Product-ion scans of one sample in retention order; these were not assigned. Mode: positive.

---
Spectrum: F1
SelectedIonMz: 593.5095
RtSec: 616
mz: [593.512, 241.062, 311.311, 280.909, 284.993, 324.056, 330.164, 313.055, 497.989, 591.375, 277.178, 438.898, 209.083, 283.040]
intensity: [100, 12, 10, 8, 8, 8, 7, 7, 6, 6, 6, 6, 6, 6]

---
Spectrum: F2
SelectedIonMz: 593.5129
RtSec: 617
mz: [593.512, 591.410, 193.018, 267.007, 176.990, 337.161, 115.084, 273.186, 115.964, 173.977, 133.969, 227.057, 344.191, 468.955]
intensity: [100, 4, 4, 4, 3, 3, 3, 3, 3, 3, 3, 3, 3, 3]

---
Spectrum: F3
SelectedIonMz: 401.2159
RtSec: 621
mz: [352.678, 353.173, 353.676, 117.956, 354.177, 115.962, 265.098, 274.089, 317.148, 329.981, 354.691, 159.976, 290.964, 201.024]
intensity: [100, 34, 33, 26, 25, 18, 18, 15, 14, 14, 13, 12, 12, 12]

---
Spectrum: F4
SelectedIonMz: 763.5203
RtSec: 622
mz: [101.074, 664.329, 401.265, 98.071, 665.326, 653.282, 522.051, 699.559, 539.243, 101.049, 169.125, 355.080, 696.602, 388.711]
intensity: [100, 37, 20, 19, 18, 18, 17, 17, 16, 15, 14, 14, 13, 13]

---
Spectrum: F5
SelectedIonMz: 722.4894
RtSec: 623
mz: [685.438, 495.266, 551.327, 607.389, 552.330, 496.271, 439.204, 686.439, 663.450, 608.386, 664.446, 553.325, 703.457, 609.387]
intensity: [100, 21, 20, 9, 7, 6, 6, 5, 4, 4, 2, 2, 1, 1]

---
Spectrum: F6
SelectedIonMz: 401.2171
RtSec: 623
mz: [352.678, 353.678, 353.186, 117.961, 117.979, 344.663, 260.057, 121.963, 399.234, 277.977, 280.058, 119.956, 329.980, 355.668]
intensity: [100, 51, 49, 32, 29, 26, 25, 23, 22, 20, 20, 19, 19, 19]

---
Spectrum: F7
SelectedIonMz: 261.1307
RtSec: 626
mz: [261.134, 192.863, 220.868, 123.952, 221.196, 148.091, 230.887, 228.893, 233.891]
intensity: [100, 17, 12, 8, 8, 8, 8, 5, 3]

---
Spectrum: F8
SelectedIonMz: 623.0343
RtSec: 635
mz: [623.034, 540.003, 475.997, 477.979, 558.015, 393.973, 457.983, 455.984, 621.415, 268.984, 541.002, 269.939, 290.941, 186.025]
intensity: [100, 60, 28, 23, 23, 22, 14, 14, 12, 12, 12, 12, 11, 10]

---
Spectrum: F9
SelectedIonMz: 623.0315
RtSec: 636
mz: [623.024, 540.008, 477.990, 331.955, 393.977, 415.975, 558.020, 476.000, 413.974, 541.017, 329.964, 186.964, 191.957, 354.943]
intensity: [100, 76, 66, 25, 21, 20, 20, 19, 15, 15, 14, 12, 12, 12]

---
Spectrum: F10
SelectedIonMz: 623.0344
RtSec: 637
mz: [623.034, 540.003, 477.995, 558.015, 455.987, 475.988, 621.527, 541.008, 413.975, 457.982, 393.970, 621.429, 331.960, 395.970]
intensity: [100, 85, 53, 32, 32, 25, 21, 21, 20, 19, 14, 12, 12, 12]

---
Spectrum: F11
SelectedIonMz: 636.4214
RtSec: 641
mz: [636.425, 165.068, 519.077, 403.312, 396.227, 566.483, 333.235, 356.997, 333.009, 218.927, 570.005, 579.031, 319.230, 634.443]
intensity: [100, 15, 14, 13, 12, 12, 11, 11, 11, 11, 10, 10, 9, 9]

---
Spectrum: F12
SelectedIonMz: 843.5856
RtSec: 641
mz: [843.591, 132.993, 147.068, 668.913, 538.969, 828.942, 250.107, 717.487, 315.194, 823.693, 673.199, 756.988, 673.538, 794.486]
intensity: [100, 21, 20, 19, 17, 17, 16, 15, 14, 14, 14, 14, 13, 13]

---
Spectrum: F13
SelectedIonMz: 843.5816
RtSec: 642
mz: [765.005, 827.179, 706.403, 107.968, 175.036, 458.201, 438.263, 233.064, 841.570, 281.013, 400.093, 436.473, 841.478, 228.191]
intensity: [100, 99, 98, 92, 89, 83, 75, 72, 72, 71, 69, 67, 64, 63]

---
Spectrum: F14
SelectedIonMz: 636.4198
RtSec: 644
mz: [636.419, 633.427, 438.222, 469.429, 144.100, 396.226, 185.893, 588.009, 232.105, 226.965, 380.999, 442.939, 568.194, 304.992]
intensity: [100, 22, 19, 18, 17, 17, 15, 14, 14, 13, 12, 12, 12, 12]

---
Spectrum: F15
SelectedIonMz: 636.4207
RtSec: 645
mz: [636.415, 634.424, 476.435, 447.050, 156.986, 226.966, 398.203, 567.235, 365.236, 322.966, 247.074, 299.838, 170.959, 569.374]
intensity: [100, 16, 16, 14, 13, 13, 13, 12, 12, 11, 11, 11, 10, 10]

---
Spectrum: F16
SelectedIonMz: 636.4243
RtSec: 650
mz: [636.427, 396.219, 438.230, 297.087, 216.925, 401.130, 351.136, 226.953, 415.984, 257.029, 164.923, 176.062, 634.405, 501.021]
intensity: [100, 13, 7, 6, 6, 6, 6, 6, 5, 5, 5, 5, 5, 5]

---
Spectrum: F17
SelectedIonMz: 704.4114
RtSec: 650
mz: [636.424, 637.429, 144.093, 168.000, 702.565, 447.054, 323.010, 247.992, 635.407, 634.401, 263.930, 243.946, 638.440, 420.254]
intensity: [100, 41, 17, 15, 14, 14, 12, 11, 11, 11, 11, 10, 10, 10]

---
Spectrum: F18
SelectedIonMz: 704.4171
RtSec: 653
mz: [636.420, 637.439, 222.955, 281.173, 122.981, 638.416, 569.377, 663.221, 410.266, 704.427, 253.149, 389.198, 438.221, 499.208]
intensity: [100, 24, 10, 9, 9, 8, 8, 7, 7, 7, 7, 7, 7, 6]

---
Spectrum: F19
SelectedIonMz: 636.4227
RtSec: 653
mz: [636.419, 158.965, 396.219, 634.383, 122.976, 400.973, 601.308, 511.147, 469.208, 366.290, 181.946, 184.002, 332.152, 257.151]
intensity: [100, 10, 10, 10, 8, 8, 7, 7, 6, 6, 6, 6, 6, 6]

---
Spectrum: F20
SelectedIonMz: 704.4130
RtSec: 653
mz: [636.415, 637.412, 242.119, 245.114, 638.433, 634.423, 355.077, 382.157, 475.167, 597.496, 289.162, 389.250, 405.987, 689.058]
intensity: [100, 50, 14, 12, 12, 12, 11, 11, 10, 10, 10, 10, 9, 9]

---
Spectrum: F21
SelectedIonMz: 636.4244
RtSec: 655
mz: [636.425, 397.221, 597.469, 420.229, 634.409, 438.233, 396.184, 176.063, 329.256, 481.292, 117.961, 279.155, 396.207, 494.956]
intensity: [100, 9, 9, 8, 8, 7, 6, 6, 6, 6, 5, 5, 5, 5]

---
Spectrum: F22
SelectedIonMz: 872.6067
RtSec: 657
mz: [872.603, 736.053, 158.954, 252.969, 232.962, 173.150, 637.423, 786.887, 616.971, 807.439, 270.144, 330.978, 848.963, 718.943]
intensity: [100, 16, 15, 14, 14, 14, 14, 14, 13, 13, 13, 12, 12, 12]

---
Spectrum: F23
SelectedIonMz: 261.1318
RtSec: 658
mz: [261.133, 245.156, 172.990, 140.095, 178.082, 210.882, 228.899, 215.880, 202.853, 205.105]
intensity: [100, 18, 13, 12, 11, 10, 9, 7, 5, 5]

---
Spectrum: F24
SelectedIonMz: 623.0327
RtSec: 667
mz: [623.031, 540.006, 393.977, 455.988, 558.015, 351.951, 331.951, 158.961, 619.401, 415.968, 478.001, 338.362, 156.990, 249.935]
intensity: [100, 75, 48, 46, 41, 25, 21, 21, 19, 17, 17, 17, 17, 16]

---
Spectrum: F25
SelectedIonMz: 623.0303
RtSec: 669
mz: [623.034, 540.003, 477.981, 415.970, 455.988, 393.968, 413.990, 459.937, 411.989, 372.934, 558.003, 350.985, 269.935, 216.991]
intensity: [100, 62, 48, 25, 23, 20, 17, 15, 14, 13, 13, 12, 12, 11]

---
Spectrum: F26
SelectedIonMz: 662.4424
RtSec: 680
mz: [662.445, 226.951, 290.146, 175.035, 421.274, 327.243, 603.696, 200.944, 624.063, 523.361, 601.455, 394.241, 249.033, 411.075]
intensity: [100, 31, 19, 18, 18, 14, 14, 13, 13, 13, 12, 12, 11, 11]

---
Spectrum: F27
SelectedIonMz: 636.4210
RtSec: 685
mz: [636.419, 158.965, 500.994, 567.191, 125.130, 198.989, 251.029, 396.664, 208.957, 205.034, 401.071, 389.004, 293.180, 323.991]
intensity: [100, 20, 16, 13, 11, 11, 10, 10, 9, 9, 9, 8, 8, 8]

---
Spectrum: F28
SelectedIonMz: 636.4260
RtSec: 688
mz: [636.431, 158.964, 226.948, 379.214, 197.016, 121.058, 555.227, 420.210, 176.061, 263.133, 396.207, 568.969, 306.204, 352.947]
intensity: [100, 33, 28, 15, 14, 12, 12, 12, 12, 12, 11, 11, 10, 10]

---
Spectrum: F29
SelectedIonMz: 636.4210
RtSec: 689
mz: [636.427, 620.023, 204.985, 633.163, 226.935, 137.960, 179.032, 467.182, 158.965, 442.182, 618.996, 572.238, 426.982, 375.988]
intensity: [100, 17, 15, 15, 14, 13, 12, 10, 9, 9, 9, 9, 9, 8]

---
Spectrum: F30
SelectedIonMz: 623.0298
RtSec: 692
mz: [623.031, 540.015, 393.974, 455.988, 475.987, 558.021, 477.990, 267.943, 351.976, 125.014, 158.965, 340.116, 577.234, 217.048]
intensity: [100, 81, 50, 44, 38, 37, 31, 31, 25, 24, 24, 18, 18, 18]

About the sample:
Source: Oculina patagonica
MS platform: maXis
Material: coral tissue
Method: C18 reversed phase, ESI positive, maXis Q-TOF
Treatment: infected with both Vibrio species
Setting: 20 °C
Data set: Metabolomes from O. patagonica - V. mediterranei - V. coralliilyticus co-cultures
Keywords: Coral, vibrio, Coral bleaching
Accession: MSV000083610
